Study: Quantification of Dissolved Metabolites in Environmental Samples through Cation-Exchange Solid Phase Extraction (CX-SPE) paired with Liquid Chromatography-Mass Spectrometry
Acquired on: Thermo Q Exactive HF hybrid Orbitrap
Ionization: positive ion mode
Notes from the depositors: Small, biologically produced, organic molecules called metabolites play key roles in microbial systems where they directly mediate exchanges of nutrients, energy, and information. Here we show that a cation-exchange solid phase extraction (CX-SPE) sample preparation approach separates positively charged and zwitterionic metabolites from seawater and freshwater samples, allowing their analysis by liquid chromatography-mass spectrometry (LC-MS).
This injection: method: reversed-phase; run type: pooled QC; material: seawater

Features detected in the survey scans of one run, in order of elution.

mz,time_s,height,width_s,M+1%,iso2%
183.157,275,4.7e4,6,-,-
222.987,276,4.7e4,49,-,-
111.021,276,4.4e5,27,-,-
182.190,276,4.6e4,5,-,-
252.067,276,7.3e4,4,-,-
99.014,276,6.5e4,9,-,-
175.546,276,5.2e4,3,-,-
230.085,277,3.8e5,3,12,-
275.143,277,2.7e5,3,14,-
340.260,277,1.2e5,3,-,-
188.564,278,3.6e5,13,-,-
111.021,278,4.0e5,3,-,-
184.133,278,8.0e4,4,-,-
190.050,279,6.8e4,3,-,-
141.051,279,1.8e5,352,-,-
157.122,279,5.6e4,4,-,-
139.112,279,6.4e4,6,-,-
303.174,280,4.9e4,20,-,-
182.129,280,7.5e4,4,-,-
244.100,281,9.6e4,3,-,-
273.999,281,6.0e4,49,-,-
161.060,281,6.2e4,4,-,-
180.102,281,5.8e4,4,-,-
447.347,281,1.6e5,1,-,-
436.342,281,1.1e5,2,-,-
189.065,281,5.1e4,3,-,-
214.050,281,4.6e4,3,-,-
150.091,282,6.3e4,8,-,-
194.118,282,2.1e5,232,-,-
163.039,282,5.6e4,4,-,-
197.117,282,2.1e5,3,-,-
242.175,282,7.3e4,3,-,-
134.071,283,5.2e4,3,-,-
430.558,284,2.6e5,6,30,-
447.347,284,1.1e5,2,-,-
392.288,284,6.8e4,2,-,-
164.060,284,4.8e4,3,-,-
109.102,284,1.3e5,6,-,-
121.029,284,6.9e4,4,-,-
141.983,284,5.1e4,5,-,-
206.154,284,1.2e5,139,-,-
149.060,284,9.9e4,5,-,-
173.117,284,7.7e4,2,-,-
130.065,284,6.5e4,3,-,-
287.197,285,6.2e4,3,-,-
227.983,285,1.1e5,257,-,-
198.055,285,7.0e4,3,-,-
155.107,286,1.0e5,8,-,-
148.076,286,8.4e4,5,-,-
99.014,286,8.0e4,6,-,-
190.050,286,1.9e5,3,-,-
278.910,286,4.8e4,52,-,-
190.090,286,4.7e4,3,-,-
251.186,287,5.1e4,4,-,-
564.360,287,3.7e5,4,29,-
102.533,287,2.0e5,15,-,-
161.060,288,6.1e4,4,-,-
91.055,289,2.0e5,4,-,-
569.315,289,1.2e5,3,-,-
216.159,289,1.1e5,3,-,-
162.998,289,7.4e4,302,-,-
342.080,289,6.0e4,2,-,-
134.071,289,5.4e4,3,-,-
188.563,289,3.4e5,7,-,-
250.180,289,4.4e4,4,-,-
99.014,290,6.2e4,5,-,-
111.021,291,4.5e5,15,-,-
123.117,291,5.3e4,19,-,-
214.050,291,5.3e4,4,-,-
107.086,291,6.6e4,14,-,-
147.044,291,4.6e4,6,-,-
99.014,292,5.2e4,2,-,-
134.090,292,2.8e5,1,-,-
102.533,293,2.0e5,3,-,-
190.050,293,9.8e4,4,-,-
222.508,293,4.6e4,2,-,-
183.111,293,7.8e4,3,-,-
109.524,293,4.7e4,32,-,-
226.180,293,5.0e4,6,-,-
122.089,294,1.3e5,4,-,-
301.102,294,1.3e5,4,-,-
183.112,294,8.9e4,3,-,-
148.552,294,5.6e4,4,-,-
226.160,294,5.5e4,3,-,-
266.061,294,4.5e4,3,-,-
265.055,294,3.6e5,4,-,-
306.081,294,3.2e5,4,12,-
317.075,294,6.6e4,4,-,-
342.129,294,4.8e4,3,-,-
140.107,295,1.4e5,6,-,-
151.556,295,1.3e5,4,24,-
139.547,295,1.1e5,3,-,-
296.052,295,8.4e4,4,-,-
237.083,295,8.1e4,3,-,-
390.034,295,6.1e4,4,-,-
333.119,295,5.9e4,3,-,-
163.579,295,5.3e4,4,-,-
143.066,295,4.7e4,3,-,-
193.131,295,2.6e5,5,-,-
160.060,295,1.7e5,3,-,-
172.069,295,8.8e4,3,-,-
150.552,295,8.1e4,4,-,-
292.092,295,7.6e4,3,-,-
159.041,295,4.5e4,4,-,-
279.207,295,6.8e4,3,-,-
216.207,295,4.5e4,4,-,-
151.091,296,1.8e5,4,-,-
172.146,296,1.8e5,5,-,-
262.165,296,6.1e4,3,-,-
234.158,296,6.4e4,4,-,-
326.085,296,5.1e4,2,-,-
174.538,297,8.1e4,4,-,-
222.506,297,7.1e4,9,-,-
480.258,297,4.9e4,3,-,-
273.127,297,4.0e5,4,13,-
250.051,297,1.7e5,4,-,-
141.107,297,5.4e4,4,-,-
274.201,297,4.5e4,2,-,-
245.096,298,9.1e4,4,-,-
141.983,298,5.0e4,7,-,-
102.533,298,2.2e5,6,-,-
153.091,298,1.7e5,5,-,-
188.563,299,3.3e5,12,-,-
149.060,299,1.0e5,6,-,-
133.065,299,4.8e4,3,-,-
188.165,299,4.7e4,4,-,-
102.533,300,2.2e5,3,-,-
177.055,300,1.7e5,9,12,-
240.196,301,5.0e4,7,-,-
392.288,301,4.8e4,4,-,-
111.522,301,4.4e4,6,-,-
608.386,302,1.1e5,5,28,-
354.285,302,4.8e4,6,-,-
309.227,303,2.6e5,7,17,-
326.254,303,1.1e5,6,-,-
99.014,303,6.4e4,7,-,-
331.209,304,2.7e5,5,18,-
156.991,304,1.9e5,53,-,-
329.194,304,5.7e4,4,-,-
141.983,304,5.1e4,10,-,-
184.133,305,6.5e4,4,-,-
99.014,306,5.1e4,3,-,-
195.065,306,5.5e4,2,-,-
149.023,307,3.2e5,5,10,-
230.085,307,1.3e5,4,-,-
155.060,307,2.3e5,3,16,-
189.112,307,1.2e5,3,-,-
171.102,307,1.2e5,4,-,-
111.522,307,4.6e4,3,-,-
268.086,307,1.8e5,3,13,-
221.060,307,1.4e5,3,-,-
152.017,307,1.3e5,201,-,-
309.112,307,1.1e5,4,-,-
284.058,307,6.5e4,3,-,-
222.508,307,5.9e4,4,-,-
175.573,308,1.6e5,3,24,-
184.170,308,9.2e4,36,-,-
125.096,308,7.5e4,4,-,-
162.091,308,1.0e5,4,-,-
144.138,309,3.6e5,5,-,-
210.205,309,2.0e5,20,-,-
155.053,309,1.6e5,5,-,-
222.506,309,6.1e4,9,-,-
213.160,309,3.3e5,4,12,-
150.091,309,1.4e5,4,-,-
288.160,309,6.7e4,67,-,-
245.915,310,4.5e4,74,-,-
212.165,310,6.3e4,4,-,-
141.984,310,5.0e4,4,-,-
174.995,311,7.6e4,208,-,-
99.014,311,5.1e4,3,-,-
328.100,311,2.0e5,3,28,-
164.107,311,6.1e4,14,-,-
194.975,311,1.4e5,252,-,-
181.122,311,5.0e4,20,-,-
188.563,313,3.1e5,5,-,-
99.014,313,5.8e4,3,-,-
230.118,313,6.2e4,57,-,-
181.524,313,4.8e4,3,-,-
452.571,313,5.4e4,4,-,-
161.096,314,3.1e5,3,-,-
447.347,314,1.4e5,1,-,-
161.565,314,6.1e4,3,-,-
231.048,314,4.4e4,3,-,-
252.091,315,4.6e4,7,-,-
141.983,316,5.2e4,9,-,-
179.107,316,2.4e5,3,15,-
211.079,316,1.4e5,3,-,-
350.082,316,6.3e4,3,-,-
196.550,317,6.4e4,33,-,-
99.014,317,5.3e4,5,-,-
184.133,317,8.5e4,3,-,-
147.062,317,4.5e4,7,-,-
102.533,318,2.5e5,16,-,-
288.196,318,6.7e4,3,-,-
240.196,318,9.2e4,5,-,-
202.144,318,6.1e4,3,-,-
238.180,318,5.3e4,3,-,-
141.983,318,5.1e4,14,-,-
156.060,319,1.7e5,4,17,-
316.155,319,6.9e4,48,-,-
222.508,319,6.2e4,10,-,-
177.091,319,5.8e4,6,-,-
213.925,319,5.3e4,4,-,-
176.573,319,5.3e4,4,-,-
300.106,319,4.7e4,15,-,-
211.097,320,4.3e5,3,12,-
256.155,320,2.1e5,3,13,-
105.034,320,1.9e5,3,-,-
166.052,320,5.2e4,3,-,-
198.004,321,7.7e4,4,-,-
244.133,321,6.3e4,64,-,-
99.014,321,5.0e4,3,-,-
230.139,321,6.6e4,4,-,-
391.285,321,3.5e5,1,23,-
447.347,321,2.1e5,1,-,-
436.343,321,8.3e4,4,-,-
139.112,322,1.2e5,4,-,-
157.122,322,8.8e4,4,-,-
166.123,323,1.6e5,10,-,-
155.991,323,1.1e5,231,-,-
123.097,323,9.7e4,3,-,-
162.091,324,5.3e4,4,-,-
99.014,324,5.2e4,4,-,-
188.564,325,3.9e5,26,-,-
213.146,325,6.2e4,4,-,-
236.222,325,6.6e4,4,-,-
169.977,325,2.0e5,267,-,-
373.234,326,2.6e5,2,18,-
191.164,326,1.2e5,4,-,-
99.014,326,4.5e4,4,-,-
102.092,326,2.8e5,29,-,-
353.124,326,8.6e4,3,-,-
99.014,328,5.6e4,3,-,-
222.508,329,6.2e4,10,-,-
191.070,330,1.1e5,4,-,-
328.100,331,1.3e5,3,-,-
105.034,331,7.2e4,4,-,-
111.521,331,4.5e4,4,-,-
111.021,331,4.5e5,2,-,-
175.075,332,1.0e5,3,-,-
163.075,332,7.6e4,10,-,-
111.021,333,4.4e5,4,-,-
176.554,333,1.9e5,46,-,-
254.136,333,6.1e4,50,-,-
232.154,334,1.2e5,66,-,-
228.138,334,1.1e5,62,-,-
166.123,334,2.7e5,6,-,-
111.521,335,4.8e4,6,-,-
102.533,335,2.8e5,25,-,-
156.991,335,1.8e5,9,-,-
99.014,335,5.0e4,4,-,-
177.091,335,4.9e4,4,-,-
240.196,336,5.9e4,6,-,-
141.983,336,5.5e4,3,-,-
191.107,337,4.5e5,3,12,-
258.149,338,1.3e5,77,26,-
209.107,338,1.5e5,56,-,-
310.223,338,5.6e4,5,-,-
244.227,338,4.6e4,4,-,-
315.178,339,5.4e4,6,-,-
99.014,339,4.7e4,5,-,-
249.095,339,1.1e5,3,-,-
230.139,340,1.3e5,4,-,-
186.019,340,8.0e4,217,-,-
243.088,340,7.5e4,3,-,-
293.196,340,7.4e4,5,-,-
162.091,341,1.1e5,5,-,-
222.507,341,6.2e4,13,-,-
358.111,342,4.6e4,13,-,-
205.143,343,9.5e4,4,-,-
453.344,343,6.8e4,2,-,-
141.983,345,5.7e4,6,-,-
111.021,346,4.5e5,2,-,-
111.522,346,4.6e4,12,-,-
312.160,346,6.3e4,2,-,-
109.065,347,6.1e4,6,-,-
166.123,347,2.4e5,7,16,-
151.112,347,5.5e4,8,-,-
207.065,347,4.7e4,4,-,-
188.563,348,3.5e5,14,-,-
218.157,349,1.3e5,76,-,-
124.041,350,1.4e5,227,-,-
171.138,350,1.1e5,3,-,-
102.533,350,2.9e5,10,-,-
111.522,350,4.6e4,5,-,-
356.186,350,1.0e5,11,-,-
240.149,350,5.6e4,3,-,-
181.122,350,5.4e4,5,-,-
199.133,351,4.7e4,4,-,-
244.191,351,4.7e4,4,-,-
224.128,352,5.1e4,4,-,-
196.170,353,4.0e5,11,15,-
240.139,353,5.0e4,54,-,-
102.092,353,2.7e5,3,-,-
356.132,353,4.6e4,2,-,-
174.091,354,6.7e4,4,-,-
284.128,354,8.1e4,37,-,-
99.014,354,4.8e4,5,-,-
288.217,354,4.5e4,2,-,-
352.212,354,4.5e4,14,-,-
222.509,355,5.4e4,8,-,-
188.563,355,2.9e5,1,-,-
180.138,355,1.1e5,6,-,-
110.519,355,1.1e5,39,-,-
141.983,355,4.9e4,8,-,-
447.347,356,1.3e5,2,-,-
94.547,357,5.6e4,7,-,-
192.976,357,1.8e5,264,-,-
222.507,357,6.4e4,20,-,-
141.983,357,4.5e4,2,-,-
162.091,358,6.2e4,10,-,-
177.091,358,5.1e4,6,-,-
230.175,359,2.8e5,3,11,-
141.983,359,4.6e4,3,-,-
156.991,360,1.8e5,22,-,-
151.075,360,1.2e5,4,-,-
273.207,360,6.3e4,5,-,-
179.070,360,4.9e4,9,-,-
141.030,360,4.8e4,2,-,-
470.371,360,3.9e5,3,22,-
227.175,360,3.9e5,3,23,-
199.988,361,4.4e5,4,-,-
227.103,361,2.2e5,3,-,-
328.223,361,1.8e5,3,19,-
246.113,361,1.0e5,3,-,-
246.149,361,8.2e4,3,-,-
111.021,361,3.9e5,3,-,-
222.508,361,6.1e4,4,-,-
305.147,361,6.0e4,3,-,-
156.991,361,1.8e5,1,-,-
283.165,361,9.4e4,3,-,-
156.991,363,1.7e5,2,-,-
175.075,363,7.8e4,6,-,-
389.251,363,5.3e4,7,-,-
384.296,363,5.8e4,6,-,-
99.014,364,4.9e4,2,-,-
198.185,364,6.7e4,15,-,-
149.096,365,4.3e5,4,11,-
187.133,365,6.4e4,3,-,-
466.078,365,5.1e4,17,-,-
374.160,366,5.2e4,6,-,-
156.991,366,1.7e5,3,-,-
447.347,366,1.5e5,1,-,-
392.288,366,8.0e4,2,-,-
436.342,366,6.2e4,3,-,-
188.563,367,4.0e5,11,-,-
204.139,367,1.3e5,3,-,-
221.074,367,9.2e4,4,-,-
286.180,367,4.6e4,2,-,-
167.070,368,3.5e5,3,9,-
149.060,368,9.8e4,4,-,-
287.070,368,7.0e4,3,-,-
156.991,368,1.7e5,9,-,-
99.014,368,4.9e4,8,-,-
102.092,369,2.7e5,18,-,-
210.185,369,7.3e4,5,-,-
191.107,369,5.6e4,4,-,-
195.084,370,1.0e5,3,-,-
200.033,370,6.0e4,20,-,-
295.151,370,4.7e4,57,-,-
144.138,370,2.4e5,4,-,-
422.142,370,1.5e5,3,24,-
188.563,371,3.8e5,2,-,-
190.993,371,4.5e4,7,-,-
206.081,371,1.1e5,3,-,-
163.039,371,7.2e4,4,-,-
236.165,372,1.5e5,4,-,-
110.521,372,1.5e5,161,-,-
268.170,372,1.1e5,3,-,-
201.150,372,7.1e4,67,-,-
194.154,372,5.5e4,5,-,-
141.984,372,4.9e4,4,-,-
111.522,372,4.6e4,2,-,-
213.091,373,1.3e5,21,-,-
421.093,374,1.4e5,4,24,-
225.094,374,8.2e4,7,-,-
102.092,375,2.4e5,2,-,-
447.347,376,1.3e5,1,-,-
176.071,376,9.3e4,3,-,-
217.078,376,6.3e4,3,-,-
356.132,377,7.4e4,2,-,-
182.581,378,8.7e4,2,-,-
203.128,378,7.4e4,3,-,-
323.128,378,6.3e4,3,-,-
139.112,378,5.5e4,8,-,-
185.117,378,5.4e4,3,-,-
210.197,378,4.5e4,2,-,-
205.122,378,2.8e5,3,16,-
162.068,378,8.9e4,3,-,-
149.096,379,1.1e5,4,-,-
181.090,379,7.5e4,55,-,-
167.107,380,1.2e5,5,-,-
111.522,380,5.0e4,7,-,-
165.091,380,4.9e4,4,-,-
421.093,380,2.6e5,5,-,-
189.091,380,6.8e4,4,-,-
222.508,381,6.5e4,8,-,-
188.563,381,3.9e5,11,-,-
175.075,381,7.5e4,4,-,-
